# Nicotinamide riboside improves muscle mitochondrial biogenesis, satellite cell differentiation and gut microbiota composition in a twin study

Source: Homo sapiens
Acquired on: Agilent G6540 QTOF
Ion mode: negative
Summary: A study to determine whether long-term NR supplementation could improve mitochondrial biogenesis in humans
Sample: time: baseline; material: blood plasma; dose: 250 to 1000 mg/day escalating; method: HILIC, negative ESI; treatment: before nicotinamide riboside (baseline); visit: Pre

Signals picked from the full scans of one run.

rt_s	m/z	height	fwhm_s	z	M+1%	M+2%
180	669.004	8.4e2	13	-	-	-
180	745.002	8.0e2	11	-	-	-
181	488.993	1.1e3	35	-	-	-
181	316.989	1.0e3	18	-	-	-
181	384.998	1.0e3	4	-	-	-
181	456.995	9.3e2	16	-	-	-
181	679.004	8.6e2	12	-	-	-
181	518.995	8.6e2	11	-	-	-
181	536.999	8.1e2	10	-	-	-
181	717.002	7.9e2	6	-	-	-
181	516.996	1.1e3	31	-	-	-
181	402.998	9.4e2	6	-	-	-
181	633.000	9.2e2	31	-	-	-
181	754.995	8.8e2	13	-	-	-
181	466.996	8.7e2	9	-	-	-
181	446.993	8.6e2	14	-	-	-
181	259.000	7.9e2	16	-	-	-
181	360.989	7.9e2	5	-	-	-
182	296.998	1.1e3	29	-	-	-
182	356.998	1.1e3	6	-	-	-
182	420.999	9.5e2	15	-	-	-
182	510.998	8.9e2	13	-	-	-
182	630.999	8.7e2	24	-	-	-
182	567.000	8.7e2	9	-	-	-
182	453.000	8.5e2	10	-	-	-
182	428.997	8.4e2	8	-	-	-
182	562.999	8.2e2	24	-	-	-
182	422.998	1.0e3	6	-	-	-
182	418.995	1.0e3	20	-	-	-
182	378.997	9.1e2	7	-	-	-
182	530.995	8.4e2	20	-	-	-
182	743.003	8.2e2	26	-	-	-
182	673.003	8.1e2	13	-	-	-
182	705.007	7.8e2	4	-	-	-
183	454.993	1.1e3	15	-	-	-
183	280.986	9.4e2	15	-	-	-
183	527.002	9.3e2	7	-	-	-
184	534.999	1.1e3	5	-	-	-
184	292.989	8.1e2	7	-	-	-
184	476.991	9.0e2	9	-	-	-
184	555.007	8.4e2	9	-	-	-
184	386.989	8.3e2	11	-	-	-
184	624.996	8.0e2	15	-	-	-
184	528.999	8.0e2	4	-	-	-
184	509.001	7.8e2	9	-	-	-
185	322.994	1.0e3	7	-	-	-
185	400.993	1.0e3	19	-	-	-
185	384.992	9.8e2	4	-	-	-
185	506.993	9.7e2	7	-	-	-
185	306.999	8.5e2	6	-	-	-
185	244.989	1.2e3	20	-	-	-
185	500.991	1.1e3	7	-	-	-
185	341.000	1.0e3	24	-	-	-
185	248.960	1.0e3	9	-	-	-
185	482.994	9.3e2	10	-	-	-
185	380.999	8.8e2	4	-	-	-
185	1033.992	8.5e2	30	-	-	-
185	797.004	8.5e2	12	-	-	-
185	338.988	8.4e2	5	-	-	-
185	907.003	8.2e2	5	-	-	-
185	504.998	7.8e2	13	-	-	-
185	647.007	7.7e2	9	-	-	-
185	603.001	7.7e2	4	-	-	-
186	455.000	1.1e3	15	-	-	-
186	414.995	9.5e2	24	-	-	-
186	627.004	7.9e2	12	-	-	-
186	831.003	7.9e2	21	-	-	-
186	689.001	7.9e2	6	-	-	-
186	180.988	7.7e2	10	-	-	-
187	596.999	1.0e3	95	-	-	-
187	306.992	1.0e3	4	-	-	-
187	440.997	9.9e2	12	-	-	-
187	394.990	9.7e2	5	-	-	-
187	432.995	9.3e2	13	-	-	-
187	330.990	9.3e2	6	-	-	-
187	407.000	9.0e2	6	-	-	-
187	514.998	8.8e2	47	-	-	-
187	502.995	8.7e2	24	-	-	-
187	605.004	8.4e2	7	-	-	-
187	598.998	8.3e2	31	-	-	-
187	426.995	7.9e2	6	-	-	-
187	732.999	7.7e2	8	-	-	-
187	412.995	1.0e3	7	-	-	-
187	376.990	8.5e2	7	-	-	-
187	487.000	8.4e2	4	-	-	-
187	575.000	8.0e2	10	-	-	-
187	686.996	7.9e2	5	-	-	-
187	422.993	7.9e2	7	-	-	-
188	318.984	9.7e2	7	-	-	-
188	637.002	8.2e2	13	-	-	-
188	518.989	8.1e2	5	-	-	-
188	362.993	7.7e2	17	-	-	-
189	274.994	1.1e3	29	-	-	-
189	342.986	8.6e2	5	-	-	-
189	450.989	7.8e2	8	-	-	-
189	396.991	8.8e2	8	-	-	-
189	312.988	8.8e2	3	-	-	-
189	525.000	8.0e2	4	-	-	-
189	458.990	7.8e2	5	-	-	-
190	196.947	9.9e2	4	-	-	-
190	1095.516	8.6e2	4	1	54	-
191	1306.417	1.2e3	4	1	43	-
191	1136.494	1.0e3	5	1	69	-
192	1222.456	1.2e3	5	1	35	38
192	1474.342	9.8e2	4	-	-	-
192	1390.382	9.7e2	4	1	54	-
192	382.843	1.0e3	5	-	-	-
192	466.804	8.7e2	5	-	-	-
192	1220.457	8.1e2	3	1	90	-
195	300.996	1.0e3	4	-	-	-
195	120.929	9.4e2	2	-	-	-
195	485.004	8.6e2	5	-	-	-
196	276.991	9.8e2	4	-	-	-
196	464.993	8.7e2	4	-	-	-
196	292.990	7.7e2	4	-	-	-
196	400.998	7.6e2	6	-	-	-
196	1008.079	8.7e2	3	-	-	-
196	531.004	8.4e2	4	-	-	-
196	458.996	8.1e2	6	-	-	-
196	616.995	8.0e2	15	-	-	-
197	1006.081	1.2e3	4	-	-	-
197	356.999	8.8e2	7	-	-	-
197	630.425	8.6e2	13	-	-	-
201	330.700	7.9e2	15	-	-	-
201	603.005	7.7e2	6	-	-	-
201	348.994	8.0e2	9	-	-	-
202	632.421	1.1e3	9	-	-	-
202	482.559	9.9e2	14	-	-	-
202	274.996	9.2e2	6	-	-	-
202	256.767	8.9e2	13	-	-	-
202	341.002	8.5e2	6	-	-	-
203	595.004	1.2e3	7	-	-	-
203	587.007	1.1e3	5	-	-	-
203	558.489	1.1e3	11	2	80	-
203	505.007	1.0e3	6	-	-	-
203	356.993	1.0e3	4	-	-	-
203	430.996	1.0e3	7	-	-	-
203	428.991	1.0e3	4	-	-	-
203	556.492	9.7e2	15	-	-	-
203	719.009	9.5e2	13	-	-	-
203	484.556	8.4e2	12	-	-	-
203	436.998	8.4e2	28	-	-	-
203	1000.085	8.2e2	9	-	-	-
203	694.996	8.2e2	5	-	-	-
203	542.999	8.2e2	9	-	-	-
203	619.011	7.8e2	5	-	-	-
203	408.626	7.7e2	14	-	-	-
203	456.992	1.1e3	11	-	-	-
203	324.996	1.1e3	3	-	-	-
203	494.995	1.1e3	10	-	-	-
203	669.005	9.8e2	14	-	-	-
203	777.004	9.6e2	12	-	-	-
203	579.003	9.5e2	3	-	-	-
203	677.004	9.4e2	26	-	-	-
203	444.996	9.2e2	9	-	-	-
203	260.762	9.1e2	8	-	-	-
203	506.995	9.1e2	6	-	-	-
203	565.000	8.8e2	20	-	-	-
203	380.996	8.8e2	5	-	-	-
203	398.995	8.4e2	12	-	-	-
203	599.005	8.4e2	2	-	-	-
203	957.008	8.1e2	13	-	-	-
203	863.004	7.8e2	7	-	-	-
203	727.003	7.7e2	9	-	-	-
204	432.995	1.2e3	21	-	-	-
204	252.993	1.0e3	5	-	-	-
204	250.991	1.0e3	20	-	-	-
204	462.998	1.0e3	7	-	-	-
204	693.004	1.0e3	7	-	-	-
204	568.998	9.8e2	37	-	-	-
204	537.003	9.7e2	6	-	-	-
204	414.997	9.6e2	11	-	-	-
204	618.999	9.1e2	5	-	-	-
204	338.999	9.0e2	8	-	-	-
204	704.358	9.0e2	13	-	-	-
204	755.005	8.5e2	33	-	-	-
204	608.998	8.5e2	13	-	-	-
204	426.997	8.3e2	7	-	-	-
204	757.003	8.1e2	4	-	-	-
204	623.002	8.1e2	7	-	-	-
204	683.009	8.1e2	9	-	-	-
204	843.009	8.0e2	33	-	-	-
204	877.013	8.0e2	8	-	-	-
204	799.006	7.9e2	14	-	-	-
204	821.000	7.7e2	15	-	-	-
204	482.998	1.2e3	44	-	-	-
204	439.001	1.2e3	4	-	-	-
204	244.988	1.2e3	10	-	-	-
204	368.989	1.1e3	7	-	-	-
204	706.354	1.1e3	10	-	-	-
204	392.993	1.1e3	18	-	-	-
204	563.003	1.1e3	27	-	-	-
204	550.995	1.1e3	12	-	-	-
204	464.999	1.1e3	20	-	-	-
204	318.993	1.0e3	7	-	-	-
204	455.000	1.0e3	11	-	-	-
204	426.989	9.9e2	19	-	-	-
204	546.997	9.9e2	7	-	-	-
204	528.993	9.8e2	7	-	-	-
204	640.997	9.7e2	10	-	-	-
204	276.991	9.5e2	10	-	-	-
204	406.991	9.3e2	8	-	-	-
204	622.992	9.0e2	10	-	-	-
204	160.842	9.0e2	29	-	-	-
204	635.002	8.8e2	6	-	-	-
204	512.997	8.6e2	6	-	-	-
204	556.996	8.6e2	14	-	-	-
204	316.994	8.4e2	10	-	-	-
204	707.010	8.2e2	5	-	-	-
204	773.004	8.0e2	21	-	-	-
204	723.000	7.9e2	23	-	-	-
205	416.996	1.1e3	25	-	-	-
205	448.996	1.1e3	13	-	-	-
205	518.997	1.1e3	15	-	-	-
205	598.996	1.0e3	8	-	-	-
205	548.997	9.9e2	7	-	-	-
205	653.004	8.9e2	11	-	-	-
205	581.003	8.7e2	4	-	-	-
205	442.996	8.5e2	2	-	-	-
205	658.999	8.5e2	9	-	-	-
205	705.001	8.4e2	29	-	-	-
205	690.994	8.4e2	7	-	-	-
205	785.003	8.2e2	15	-	-	-
205	714.999	8.2e2	21	-	-	-
205	334.988	8.1e2	6	-	-	-
205	342.988	7.8e2	15	-	-	-
205	780.286	7.8e2	6	-	-	-
205	857.011	7.8e2	8	-	-	-
205	703.008	7.7e2	5	-	-	-
205	292.986	7.7e2	7	-	-	-
206	366.997	1.2e3	4	-	-	-
206	505.001	1.1e3	28	-	-	-
206	510.999	1.1e3	10	-	-	-
206	242.988	9.3e2	8	-	-	-
206	585.002	9.0e2	9	-	-	-
206	679.008	8.8e2	7	-	-	-
206	524.996	8.7e2	22	-	-	-
206	712.998	8.0e2	10	-	-	-
206	606.998	7.8e2	7	-	-	-
206	367.002	1.2e3	8	-	-	-
206	400.992	1.2e3	12	-	-	-
206	471.000	1.1e3	10	-	-	-
206	675.003	1.0e3	8	-	-	-
206	629.002	1.0e3	14	-	-	-
206	480.989	9.4e2	4	-	-	-
206	839.008	9.0e2	32	-	-	-
206	404.997	8.5e2	7	-	-	-
206	446.995	8.2e2	19	-	-	-
206	731.002	8.2e2	34	-	-	-
206	745.005	8.2e2	11	-	-	-
206	492.999	8.0e2	4	-	-	-
206	534.992	7.9e2	4	-	-	-
207	322.996	1.2e3	6	-	-	-
207	268.988	1.2e3	17	-	-	-
207	682.999	1.1e3	25	-	-	-
207	702.997	1.1e3	24	-	-	-
207	486.999	1.1e3	7	-	-	-
207	632.997	1.0e3	23	-	-	-
207	621.003	1.0e3	7	-	-	-
207	333.000	1.0e3	6	-	-	-
207	540.995	9.9e2	10	-	-	-
207	617.001	9.5e2	14	-	-	-
207	681.001	9.5e2	56	-	-	-
207	687.003	9.4e2	11	-	-	-
207	779.003	9.3e2	11	-	-	-
207	672.995	9.1e2	22	-	-	-
207	240.992	8.7e2	6	-	-	-
207	689.005	8.4e2	15	-	-	-
207	390.998	1.2e3	12	-	-	-
207	498.997	1.1e3	16	-	-	-
207	577.003	9.7e2	7	-	-	-
207	574.997	9.5e2	15	-	-	-
207	476.994	9.2e2	10	-	-	-
207	645.000	9.1e2	23	-	-	-
207	631.000	9.1e2	33	-	-	-
207	310.995	9.1e2	8	-	-	-
207	643.001	8.9e2	17	-	-	-
207	322.991	8.5e2	7	-	-	-
207	760.999	8.4e2	21	-	-	-
207	753.002	8.0e2	20	-	-	-
207	817.003	7.9e2	22	-	-	-
208	318.987	1.2e3	6	-	-	-
208	648.998	1.1e3	26	-	-	-
208	402.997	9.3e2	13	-	-	-
208	747.006	8.9e2	22	-	-	-
208	338.991	8.8e2	9	-	-	-
208	627.004	8.6e2	9	-	-	-
208	592.996	8.5e2	10	-	-	-
208	580.994	8.1e2	6	-	-	-
209	601.000	1.2e3	14	-	-	-
209	522.998	1.2e3	58	-	-	-
209	386.991	1.1e3	13	-	-	-
209	552.996	1.0e3	13	-	-	-
209	488.995	9.7e2	26	-	-	-
209	634.998	9.7e2	9	-	-	-
209	625.001	9.2e2	35	-	-	-
209	535.001	9.1e2	7	-	-	-
209	711.005	8.8e2	19	-	-	-
209	436.990	8.8e2	15	-	-	-
209	739.003	7.7e2	21	-	-	-
209	661.001	1.1e3	56	-	-	-
209	474.997	1.0e3	15	-	-	-
209	502.994	9.4e2	10	-	-	-
209	542.991	9.4e2	3	-	-	-
209	530.995	9.1e2	6	-	-	-
209	370.996	8.9e2	13	-	-	-
209	314.993	8.7e2	3	-	-	-
209	614.997	8.6e2	12	-	-	-
209	373.001	8.1e2	2	-	-	-
209	667.000	8.0e2	21	-	-	-
209	811.001	7.8e2	10	-	-	-
210	332.995	1.1e3	15	-	-	-
210	304.989	1.0e3	10	-	-	-
210	582.999	1.0e3	17	-	-	-
210	460.995	9.9e2	3	-	-	-
210	230.988	8.1e2	13	-	-	-
211	354.987	1.0e3	14	-	-	-
211	579.002	8.5e2	10	-	-	-
211	286.993	8.2e2	5	-	-	-
211	572.998	1.1e3	37	-	-	-
211	506.991	1.1e3	15	-	-	-
211	576.997	9.4e2	24	-	-	-
211	581.001	9.0e2	12	-	-	-
211	290.987	8.1e2	4	-	-	-
212	423.000	1.1e3	34	-	-	-
212	546.998	9.4e2	13	-	-	-
212	593.000	9.3e2	9	-	-	-
212	226.996	1.0e3	11	-	-	-
212	362.992	9.5e2	14	-	-	-
212	514.994	8.2e2	9	-	-	-
212	272.995	8.1e2	4	-	-	-
212	713.006	8.1e2	17	-	-	-
213	438.997	1.2e3	35	-	-	-
213	480.997	1.2e3	9	-	-	-
213	466.993	1.0e3	10	-	-	-
213	476.989	1.0e3	28	-	-	-
213	380.998	9.9e2	9	-	-	-
213	192.990	7.7e2	18	-	-	-
214	384.996	1.2e3	8	-	-	-
214	307.001	1.2e3	4	-	-	-
214	561.000	9.4e2	14	-	-	-
214	678.998	8.4e2	9	-	-	-
215	590.999	1.0e3	24	-	-	-
215	769.004	9.5e2	17	-	-	-
215	495.001	9.3e2	7	-	-	-
215	775.003	8.5e2	15	-	-	-
215	222.983	8.5e2	6	-	-	-
215	701.003	8.3e2	17	-	-	-
215	867.015	7.9e2	6	-	-	-
215	244.991	1.0e3	5	-	-	-
215	504.995	9.2e2	7	-	-	-
215	668.998	9.1e2	18	-	-	-
215	274.995	9.0e2	11	-	-	-
215	685.000	8.3e2	29	-	-	-
215	646.995	8.0e2	3	-	-	-
215	360.992	7.8e2	12	-	-	-
216	280.988	1.0e3	17	-	-	-
216	748.996	8.5e2	21	-	-	-
217	414.995	1.1e3	7	-	-	-
217	584.996	1.1e3	20	-	-	-
217	236.981	1.0e3	14	-	-	-
217	424.993	9.8e2	15	-	-	-
217	474.992	9.4e2	4	-	-	-
217	620.996	9.2e2	19	-	-	-
217	623.000	8.8e2	18	-	-	-
217	338.999	8.7e2	3	-	-	-
217	693.006	8.5e2	13	-	-	-
217	615.003	9.2e2	10	-	-	-
217	510.999	8.8e2	11	-	-	-
217	565.004	8.7e2	7	-	-	-
217	552.993	8.5e2	5	-	-	-
217	789.001	8.2e2	23	-	-	-
217	849.007	7.8e2	25	-	-	-
218	230.989	1.1e3	10	-	-	-
218	378.990	1.1e3	4	-	-	-
218	640.999	1.0e3	35	-	-	-
218	543.004	9.9e2	8	-	-	-
218	605.000	9.8e2	22	-	-	-
218	468.995	9.0e2	10	-	-	-
218	570.999	8.9e2	23	-	-	-
218	250.993	8.4e2	5	-	-	-
218	490.996	1.1e3	39	-	-	-
218	638.997	9.6e2	31	-	-	-
218	506.999	9.5e2	10	-	-	-
218	745.008	8.4e2	7	-	-	-
218	757.011	7.7e2	18	-	-	-
219	306.995	1.1e3	5	-	-	-
219	366.994	1.0e3	10	-	-	-
219	332.995	7.7e2	4	-	-	-
220	318.985	1.2e3	4	-	-	-
220	420.994	1.1e3	4	-	-	-
220	292.989	1.1e3	22	-	-	-
220	643.007	9.7e2	6	-	-	-
220	410.990	8.9e2	6	-	-	-
220	430.993	8.9e2	14	-	-	-
220	719.002	8.6e2	20	-	-	-
220	617.002	7.9e2	7	-	-	-
220	302.990	7.7e2	18	-	-	-
220	502.998	1.2e3	13	-	-	-
220	450.997	1.1e3	20	-	-	-
